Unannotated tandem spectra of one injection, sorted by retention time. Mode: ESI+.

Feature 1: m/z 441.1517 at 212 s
441.1502 100
127.0380 23
278.0251 20
407.7219 19
167.0702 18
99.0498 17
128.0465 16
388.0814 15
179.0833 14
321.1482 14
398.2454 14
311.1680 13
348.1510 13
282.0768 13
358.1467 13
377.1779 13
379.0439 13
191.0037 12
201.0723 12
439.2124 12
213.0102 12
253.1166 12

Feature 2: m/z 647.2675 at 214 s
647.2653 100
376.6673 31
481.2547 30
525.2457 28
543.2625 22
544.2590 22
377.1690 22
497.2546 18
498.2544 13
629.2455 11
567.2639 10
601.2564 9
354.6523 9
465.2230 7
483.2240 7
378.6633 7
585.2629 7
207.0595 6
149.1043 6
376.2575 6
482.2641 5
355.1625 5

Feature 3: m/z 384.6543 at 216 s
384.6566 100
105.0316 21
383.0704 19
221.0766 12
287.0952 9
382.1207 8
207.0676 7
203.0256 7
163.0398 7
364.1483 6
286.1410 6
231.0302 6
157.0814 5
301.1609 5
383.1228 5
374.1292 5
304.1281 5
361.9247 5
203.1794 5
251.1280 5
289.1116 5
175.1529 4

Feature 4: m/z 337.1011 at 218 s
337.1049 100
297.0713 14
275.0891 11
319.0841 11
277.0710 10
202.1382 10
290.8947 10
294.9191 10
311.0105 10
147.1149 9
285.3233 9
235.1687 9
113.0972 8
282.0372 8
283.1426 8
287.1133 8
326.1039 8
294.1054 8
223.0725 8
244.9758 8
322.1009 8
102.0503 7

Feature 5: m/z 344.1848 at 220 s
308.1619 100
105.0328 51
326.1764 50
121.0631 27
205.1217 23
187.1093 19
327.1728 14
188.1164 10
309.1661 8
344.1846 8
310.1852 5
105.0116 5
281.0670 5
145.0649 5
171.0770 5
300.1155 4
95.0484 4
158.0559 4
222.0495 4
235.1474 3
245.0782 3
293.1175 3

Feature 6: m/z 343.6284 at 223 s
259.1051 100
289.1185 82
98.9752 49
272.1016 40
250.1023 37
229.0968 37
195.0158 36
116.9873 35
198.0995 31
241.1004 31
280.1158 31
263.0876 27
220.0964 26
238.0992 24
282.1197 23
197.1281 21
249.0955 21
257.1023 21
216.1116 20
216.0807 20
186.0601 19
244.0885 19

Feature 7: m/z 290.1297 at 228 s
290.1261 100
245.0801 40
233.1064 21
273.0659 19
288.0886 17
130.0648 16
203.0682 11
200.0955 10
230.0457 7
274.0668 7
207.1086 7
182.0976 6
183.2176 6
184.1080 6
227.0568 5
232.0954 5
132.0713 5
184.0496 5
213.0875 5
216.0665 5
252.1405 5
272.1105 5

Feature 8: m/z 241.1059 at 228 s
208.0700 100
201.0580 71
189.0493 52
131.0474 38
156.9965 34
180.0124 32
237.1157 30
192.0733 29
193.0806 28
178.9767 26
173.0576 22
222.0941 21
227.0578 21
132.0206 20
167.1066 20
212.9243 20
155.9859 19
227.0403 19
175.1067 17
183.0620 17
224.1015 17
212.7696 14

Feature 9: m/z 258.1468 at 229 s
226.1220 100
258.1458 59
184.0756 37
229.0470 31
216.0624 18
198.9134 15
189.0557 14
161.0569 12
215.0566 12
183.0648 12
195.0305 11
217.0488 11
243.0580 11
189.0863 10
191.0640 10
174.0592 9
234.9314 9
158.0578 9
252.9484 9
227.0714 8
220.0860 8
228.0427 8

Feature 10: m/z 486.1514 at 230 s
267.0609 100
242.0766 41
268.0631 12
245.0820 11
227.0594 8
243.0804 7
187.1105 5
242.0433 5
220.0949 4
314.0476 4
219.0083 4
345.0869 4
391.1675 4
395.2540 4
132.9564 4
269.0337 4
268.0146 3
445.1842 3
484.1639 3
159.0355 3
214.1371 3
249.1154 3

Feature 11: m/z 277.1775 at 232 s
243.0997 100
277.1748 52
241.0812 24
189.0552 23
221.0422 18
234.9491 17
219.1703 13
201.0516 13
131.0478 12
173.0584 12
159.0412 11
213.0523 11
259.0909 11
175.0403 8
206.9491 8
254.9529 8
177.0976 8
240.9213 8
233.0774 7
178.0258 7
221.1139 7
235.9369 7

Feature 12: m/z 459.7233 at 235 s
459.7242 100
353.6643 8
445.7323 7
446.2263 6
229.0874 6
171.1156 5
244.0960 4
446.7318 4
450.7235 4
367.1144 4
177.1273 4
197.0951 4
283.0561 4
362.6763 3
445.7820 3
220.0915 3
323.0887 3
350.1161 3
350.1817 3
81.0676 3
315.6678 3
340.1335 3

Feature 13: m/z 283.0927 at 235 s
283.0938 100
213.0379 70
198.0931 45
156.0777 33
268.1266 31
244.0430 12
213.0119 10
141.0707 10
182.0901 10
218.9516 9
259.1098 9
250.1193 9
172.1155 8
81.0321 7
173.0647 7
226.0850 7
85.1019 7
259.0631 7
266.1399 7
267.1955 7
245.1393 7
249.1410 7

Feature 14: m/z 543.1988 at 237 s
283.0927 100
301.1020 27
213.0361 27
282.1106 23
507.4987 13
281.0793 10
284.0970 9
498.4929 9
214.0472 8
226.0900 5
299.0874 5
519.0089 5
510.0135 4
244.0994 4
207.0632 4
508.5050 4
233.2084 4
302.1070 4
337.1033 4
395.4831 4
247.1497 3
155.0883 3

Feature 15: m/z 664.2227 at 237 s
340.1165 100
664.2225 57
502.1711 20
341.1190 16
310.0706 10
503.1755 6
325.0923 5
284.0523 3
342.1210 3

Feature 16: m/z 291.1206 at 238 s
203.0682 100
291.1240 57
191.0335 29
175.0398 24
261.0410 16
245.0811 15
251.0649 14
187.0306 12
161.1188 11
207.0333 10
257.9365 9
143.0874 8
231.1835 8
259.0462 8
277.8995 8
159.1085 7
176.0373 7
281.1104 7
197.0518 7
203.0342 7
218.0951 7
245.1222 7

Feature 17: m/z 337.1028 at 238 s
337.1044 100
282.0895 11
316.3545 6
297.0762 6
167.1062 6
134.9937 6
161.1327 6
202.0708 6
328.9103 6
243.0988 5
178.0473 5
189.0508 5
220.0496 5
237.0783 5
259.1708 5
269.0576 5
287.0779 5
301.1430 5
312.9325 5
205.0323 4
291.1750 4
302.1060 4

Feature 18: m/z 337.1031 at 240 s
337.1049 100
227.1453 14
294.0966 13
137.0048 11
239.0629 10
313.9404 10
213.0776 10
221.0769 10
109.0978 9
249.1082 9
253.1868 9
237.1089 8
315.0898 8
171.0607 8
187.1522 8
291.1175 8
305.0905 8
195.1283 8
256.0516 8
312.9281 8
169.0145 8
186.0392 8

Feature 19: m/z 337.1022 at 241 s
337.1040 100
212.0625 14
267.0987 13
285.0952 11
282.0921 11
304.0695 11
298.1116 10
145.0278 10
277.9070 10
265.1146 9
286.9207 9
326.1525 9
160.0215 9
273.0905 9
307.0956 9
199.1392 8
260.0295 8
147.0159 7
159.9994 7
335.1260 7
128.0620 7
131.0850 7

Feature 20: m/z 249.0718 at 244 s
249.0729 100
233.0690 10
172.0502 9
208.9878 8
184.9667 7
177.0244 6
127.0333 6
138.9615 6
232.9248 5

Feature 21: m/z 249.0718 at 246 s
249.0727 100
195.0515 15
184.9655 12
151.0377 12
105.0057 12
164.9751 8
201.1613 8
85.0251 8
226.9586 7
203.9391 7
97.0248 7
156.9906 6
131.0866 6
241.1811 6
219.1751 5
233.1147 5

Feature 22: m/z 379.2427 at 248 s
379.2448 100
277.1758 32
170.9962 7
351.1638 6
278.1810 6
160.1211 5
218.1057 5
273.1120 5
249.0881 4
320.1582 4
331.2087 4
180.0618 4
179.0552 4
189.0133 4
198.0654 4
95.0776 3
201.1460 3
220.0241 3
233.0778 3
326.1458 3
345.6646 3
196.9981 3

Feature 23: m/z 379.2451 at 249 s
379.2453 100
277.1744 47
278.1812 13
308.9022 10
280.1383 9
356.1304 8
351.8806 8
369.1030 8
161.0248 8
226.0642 8
128.9879 8
320.8456 7
357.1135 7
190.8891 7
173.0093 6
286.9097 6
304.9829 6
86.0900 6
123.0311 6
149.1224 6
361.8802 6
294.1126 5

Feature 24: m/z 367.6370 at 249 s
307.1184 100
325.1320 93
316.1227 71
98.9743 61
177.0031 56
158.9967 37
235.0944 22
159.1156 16
156.0884 15
145.0950 15
128.9853 15
307.1984 14
347.1210 14
365.1439 14
195.0216 11
159.0822 11
225.1647 11
283.1501 11
219.1112 11
175.1068 10
326.0906 10
356.1311 10

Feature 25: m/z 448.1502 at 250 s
396.1415 100
426.1503 62
426.6598 36
324.1207 24
417.1435 19
245.1353 19
425.6542 17
336.1246 16
387.1398 14
201.0022 13
265.1128 13
428.1451 12
431.1359 12
169.0798 12
127.0351 11
315.1256 11
235.7402 11
367.1379 11
424.1962 11
85.0285 10
158.9927 10
432.1913 10

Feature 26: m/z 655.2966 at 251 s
475.2313 100
415.2108 51
476.2369 30
493.2488 18
457.2231 17
369.2035 15
161.0602 13
637.2870 11
309.1835 11
638.2830 10
387.2145 9
187.1109 9
439.2102 9
203.1082 9
599.2515 8
205.0461 8
199.1121 8
223.1187 7
330.1811 7
351.1941 7
157.0972 7
263.1639 7

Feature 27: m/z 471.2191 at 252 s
471.2206 100
227.0879 11
267.1186 7
245.1365 5
268.1255 2
396.1417 1
228.0920 1
425.2055 1
197.0944 1
95.0473 1
237.0279 1
246.1531 1
173.0967 1
426.1597 1
169.0820 1
207.1367 1
165.0872 1
145.0579 1
285.1056 1
469.1987 1
392.7103 1
227.0586 1

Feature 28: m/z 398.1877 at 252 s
398.1881 100
389.1838 11
389.6895 11
317.1587 10
153.0476 7
316.1453 7
361.1641 6
183.0746 5
264.1205 5
381.1855 5
297.0480 5
311.3595 5
162.0584 5
247.0811 5
273.0569 5
254.1082 4
367.1547 4
390.6835 4
143.0768 4
210.0833 4
229.0807 4
239.0715 4

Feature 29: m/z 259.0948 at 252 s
259.0958 100
252.9540 13
229.0402 9
227.0676 9
234.9602 7
145.0561 6
234.9349 6
254.9443 6
189.0517 6
175.0355 4
200.0414 4
203.0671 4
217.0452 4
81.9004 4
116.0033 4
203.0287 4
244.0533 4
231.0709 4
206.0507 4
226.0595 4
193.0436 3
215.1124 3

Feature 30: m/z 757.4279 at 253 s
757.4238 100
217.1315 33
373.1891 20
245.1270 18
645.3404 12
626.3337 12
486.2791 11
262.1537 10
513.2339 10
195.0659 9
382.2065 8
573.3066 8
329.1815 8
272.1485 8
644.3523 7
120.0809 7
579.0152 7
276.1327 7
459.2749 6
243.1465 6
211.0867 6
374.1950 6

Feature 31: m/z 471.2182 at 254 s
471.2193 100
227.0888 11
267.1201 7
245.1357 5
413.1764 4
129.0564 1
169.0884 1
187.0966 1
183.0685 1
414.1831 1
228.0904 1
268.1241 1
425.1909 1
246.1459 1
411.1813 1
337.6810 1
427.2046 1
111.0459 1

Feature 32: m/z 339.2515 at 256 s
339.2532 100
219.1744 75
337.1048 56
201.1646 44
161.1302 12
237.1801 9
119.0830 8
135.1126 8
177.1654 7
177.1228 7
283.0931 6
159.1052 6
163.1113 6
271.0959 5
162.1387 5
220.1811 5
321.2479 5
329.0934 5
121.0993 5
151.0729 5
176.9926 5
225.0446 5

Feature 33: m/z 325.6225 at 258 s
291.0988 100
242.0862 44
273.0920 34
303.1054 29
272.1048 29
251.0924 28
215.0840 26
282.0912 25
229.0809 24
196.0639 23
221.0828 22
213.0679 21
238.0855 21
211.1078 21
284.0888 21
119.0839 20
200.0771 20
207.0825 19
283.1225 19
293.1910 19
217.0448 19
239.0718 18

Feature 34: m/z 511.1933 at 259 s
511.1925 100
509.2313 57
289.0541 29
471.2008 16
365.1748 8
509.1725 7
347.1359 6
491.2217 6
301.1193 5
223.0768 5
259.1056 5
491.2423 5
477.7403 5
161.0541 5
456.7166 5
465.2363 4
304.1723 4
473.1986 4
83.0484 4
383.1864 4
222.9402 4
472.2266 4

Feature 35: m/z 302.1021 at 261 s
302.1004 100
287.0775 33
241.0718 22
269.0662 10
272.0578 8
226.0491 8
198.0546 6
258.0696 5
142.0677 4
288.0685 3
286.0668 3
227.0572 3
170.0619 3
242.0733 3
257.0600 3
256.1659 3
201.1102 3
270.0758 3
271.0755 2
214.1228 2
229.0352 2
239.0558 2

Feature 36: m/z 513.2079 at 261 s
513.2126 100
203.0700 15
511.1943 12
147.0500 12
471.1934 11
481.7310 11
511.1380 11
485.4829 9
196.0844 8
483.7030 8
492.1151 7
200.1142 7
261.0443 7
304.1042 7
466.8857 7
490.1580 7
491.6726 7
507.7885 7
145.0529 6
142.9876 6
255.0656 6
260.1287 6

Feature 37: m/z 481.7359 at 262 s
481.7361 100
472.7349 13
473.2297 9
466.7206 7
475.2470 7
217.1255 6
336.1379 5
418.1552 5
468.7400 5
467.7421 4
274.0942 4
431.2452 4
444.1990 4
436.7177 4
263.1190 4
359.1519 4
480.2069 4
171.0445 4
444.8827 4
226.0269 4
353.6883 4
473.7375 4

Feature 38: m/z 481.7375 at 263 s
481.7352 100
472.7278 11
466.7283 4
473.2348 4
473.6977 4
418.2064 4
474.7550 4
473.7276 3
417.8340 3
467.7416 3
257.0918 3
290.1099 3
416.1830 2
467.2344 2
418.7163 2
410.1919 2
186.1078 2
458.7542 2
438.7286 2
167.0677 2
304.0995 2
188.1008 2

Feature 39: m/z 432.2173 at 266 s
200.1061 100
201.1109 13
158.0551 12
120.0436 10
182.0934 8
391.1310 7
252.1728 6
391.6617 6
195.0250 6
132.0474 5
178.0744 5
229.0813 5
259.1019 5
293.0608 5
85.0284 5
332.1344 5
332.0947 4
351.1695 4
274.9201 4
403.1759 4
429.7063 4
147.0390 4

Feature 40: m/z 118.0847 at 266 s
118.0853 100
101.6642 13

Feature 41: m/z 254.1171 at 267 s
105.0337 100
234.9397 19
235.9394 16
234.0895 14
237.1874 13
226.0873 13
156.0220 12
135.0459 12
224.1139 12
204.0631 10
123.1265 10
216.9312 10
112.1221 9
95.0471 8
133.0483 8
236.9432 8
229.9995 8
81.0320 7
234.9160 7
196.1077 6
207.9339 6
230.2083 6

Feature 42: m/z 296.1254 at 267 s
296.1260 100
191.0703 13
224.1129 11
294.1107 10
179.0649 9
266.1154 8
163.1127 8
273.0999 8
151.1131 7
142.0615 7
165.1255 7
210.0715 6
250.9384 6
180.1465 6
255.2678 6
216.0526 6
230.0701 6
274.0684 6
282.0899 6
96.0905 6
176.0271 5
280.1711 5

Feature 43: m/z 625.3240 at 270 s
324.1559 100
325.1595 24
243.0941 20
622.0291 17
623.1716 9
559.5486 9
623.2383 9
582.2083 8
327.1691 8
147.0416 7
259.1004 7
331.9611 7
601.2162 7
207.0629 7
365.1535 7
532.4520 7
607.3932 7
618.7396 7
158.0601 6
238.0842 6
377.2333 6
385.1685 6

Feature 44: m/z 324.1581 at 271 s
105.0317 100
324.1588 93
202.1206 15
189.0910 11
203.1277 10
281.0811 9
248.1017 7
307.1595 6
308.1649 6
321.7419 5
143.1068 5
244.9621 5
298.9268 5
135.0416 4
160.0732 4
179.0670 4
241.0823 4
311.1474 4
190.0892 4
242.0956 4
168.0541 4
175.0126 4

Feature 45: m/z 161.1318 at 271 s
161.1319 100
96.0051 11
141.0552 10
105.0666 9
86.0947 7
148.0805 7
79.0540 6
142.0776 6
144.9789 6
136.9881 6
107.0840 5
108.0871 4
95.0146 4

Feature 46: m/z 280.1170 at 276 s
115.0737 100
192.1344 11
134.1116 11
220.0776 11
237.9422 11
280.1167 9
131.0465 9
270.1352 9
91.0561 7
208.1193 7
219.0529 7
224.8273 7
233.0317 7
210.0895 5
254.1679 5
263.1523 5
141.0223 5
196.1104 5
278.1093 5
258.0930 5
248.0930 4
261.1087 3

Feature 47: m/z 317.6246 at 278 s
283.1003 100
243.0970 50
238.1042 44
252.0985 29
229.0985 23
295.1092 19
221.1024 13
253.0918 12
217.1202 12
274.0959 11
234.0874 11
155.0531 11
273.0774 10
306.1175 10
213.0847 10
217.0752 10
225.0905 9
230.0852 9
265.0916 9
195.0807 9
215.0937 9
247.1037 9

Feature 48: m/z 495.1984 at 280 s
495.1981 100
493.1727 19
163.0731 11
272.0571 9
261.0917 7
475.2259 7
409.1321 6
493.4139 6
345.0731 6
435.2513 6
371.1335 5
227.0271 5
458.0282 5
469.0610 5
257.1366 5
277.1587 5
353.4066 5
442.1963 5
406.0587 5
213.0662 4
277.1247 4
333.1255 4

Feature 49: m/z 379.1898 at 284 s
159.0069 100
379.1901 26
95.0084 17
160.0118 6

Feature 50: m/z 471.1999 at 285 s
471.2007 100
161.0582 56
425.1957 40
427.2077 13
213.0872 11
121.0620 10
239.1010 9
409.1988 9
205.0522 8
95.0475 7
199.1127 7
279.1385 7
209.0948 7
215.1055 7
95.0133 6
426.1962 6
195.0831 6
269.1144 6
294.1093 6
158.1028 5
339.1901 5
367.1505 5

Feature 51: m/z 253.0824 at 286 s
253.0822 100
166.0853 20
87.0794 14
234.9458 14
210.0410 12
234.1387 11
242.0882 11
248.9437 11
230.9552 9
196.0715 9
235.0984 9
188.1533 8
137.0599 8
158.9946 8
213.0768 8
247.9709 8
195.1358 7
175.1097 7
219.1698 7
236.9289 7
229.0139 6
243.9933 6

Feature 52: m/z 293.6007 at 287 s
282.0949 100
291.0998 20
175.0394 15
214.0807 11
280.1086 11
286.3534 11
260.0995 10
268.0618 10
173.1449 9
271.0828 9
283.0922 9
246.1421 9
158.9261 9
274.2493 9
164.9848 8
189.0520 8
161.0611 8
175.1224 8
184.0735 8
233.1812 8
82.0686 8
95.0044 8

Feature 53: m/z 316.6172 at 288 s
282.0915 100
294.1057 17
305.1098 9
251.0943 8
285.0956 7
95.0126 6
273.0846 6
207.0866 6
283.0949 6
291.0974 6
187.0669 5
215.1016 4
297.1524 4
268.0898 4
208.0751 4
238.1023 3
284.8149 3
238.0896 3
119.0858 3
149.0609 3
303.1094 3
135.0783 3

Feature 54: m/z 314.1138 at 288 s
282.0902 100
273.0901 35
224.0890 21
149.0605 17
215.0827 13
285.0921 13
294.1000 11
237.0845 10
283.0890 10
211.0690 10
305.1104 9
242.0841 9
294.9187 9
244.0764 8
301.0999 8
199.0932 7
230.0833 7
251.0961 7
264.3278 7
292.0583 7
245.0891 7
192.0669 7

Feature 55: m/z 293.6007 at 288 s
282.0907 100
283.0918 35
229.0748 33
207.0917 29
273.0876 23
291.0933 23
189.0244 21
282.2767 20
185.0698 17
274.8217 16
202.7876 16
219.1301 15
164.0869 14
223.0619 14
242.0914 14
269.1492 13
272.1111 13
81.0299 13
142.0423 13
211.0764 13
245.1356 13
95.0826 12

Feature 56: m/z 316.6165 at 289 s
282.0919 100
294.1025 21
273.0894 14
285.0961 8
291.0981 7
149.0574 5
251.0931 5
260.0970 5
283.0893 5
229.0925 4
296.1021 4
305.1105 4
268.0960 3
224.0872 3
177.0553 3
215.0891 3
175.0367 3
201.0832 3
128.9823 3
261.0866 3
161.0588 2
155.0834 2

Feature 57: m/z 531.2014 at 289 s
493.1812 100
501.1798 99
499.1787 94
486.1852 58
490.1736 54
161.0588 49
477.1864 48
499.6796 46
490.6711 43
483.1715 34
502.1818 30
508.1815 27
486.6875 25
468.1808 23
471.1996 21
500.1855 18
95.0473 18
425.1893 16
459.1744 14
494.1810 14
488.6937 13
409.2010 13

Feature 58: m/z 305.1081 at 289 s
282.0934 100
284.0886 17
302.0992 15
223.0790 14
260.1009 14
294.1010 13
282.0509 12
291.0932 12
157.0957 11
303.1082 11
149.0162 10
244.1361 9
205.0590 9
224.0860 9
291.0662 9
206.0788 9
215.0778 9
178.0516 8
97.9677 8
197.0790 8
231.0785 8
243.0756 8

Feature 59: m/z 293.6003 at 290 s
282.0957 100
119.0865 28
185.0971 23
291.1091 22
282.0174 22
291.0744 21
273.0822 21
94.0795 16
109.0334 16
166.0732 16
96.9871 16
121.1033 16
278.0912 15
197.0092 15
215.0821 14
285.1113 14
238.1370 13
101.0582 12
175.1118 12
219.0289 12
173.1320 12
252.3069 12

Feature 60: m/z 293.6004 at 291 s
282.0901 100
251.0962 24
229.0884 22
275.8680 17
208.0604 14
239.1108 14
195.0754 13
207.0834 13
259.0793 13
212.0592 13
214.0731 12
250.9465 12
265.1596 11
181.1292 11
264.0848 11
221.0886 11
131.0863 10
157.0984 10
203.1014 10
233.0455 10
153.0579 9
189.0970 9

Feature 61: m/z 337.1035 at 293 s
337.1014 100
282.0953 22
294.0966 13
206.0885 11
296.1020 10
284.0907 7
243.0895 7
281.9668 7
318.2204 7
148.0624 5
283.1028 5
273.0801 5
294.3305 5
149.1336 5
196.9893 5
178.0821 4
325.1250 4
226.0892 4
161.0600 4
248.1580 4
301.1247 4
160.0303 4

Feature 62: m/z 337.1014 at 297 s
337.1041 100
175.1366 14
291.0966 14
312.9242 14
282.1138 13
282.0906 11
206.1650 9
267.0326 9
302.9998 9
136.0637 9
268.8855 9
305.0822 9
242.1249 8
242.0800 8
295.1243 8
127.1072 8
163.1471 7
225.0889 7
259.1074 7
299.8873 7
207.1197 7
215.0873 7

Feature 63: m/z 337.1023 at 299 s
337.1061 100
282.0999 12
294.9159 12
228.0566 8
273.0938 8
313.9257 8
313.1015 8
238.1804 8
177.0701 7
219.0811 7
282.0255 7
216.0936 7
239.9388 7
299.8988 7
335.1715 7
148.0802 7
121.0981 7
133.0990 7
297.8752 7
335.3839 6
160.9901 6
172.9997 6

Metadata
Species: Citrus sinensis
MS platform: maXis 4G
Preparation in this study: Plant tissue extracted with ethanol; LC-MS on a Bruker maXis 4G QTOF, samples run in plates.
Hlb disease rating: 3.5
Genotype: rootstock: Cleopatra Mandarin
Material: Leaf
Strain: Temple
Study: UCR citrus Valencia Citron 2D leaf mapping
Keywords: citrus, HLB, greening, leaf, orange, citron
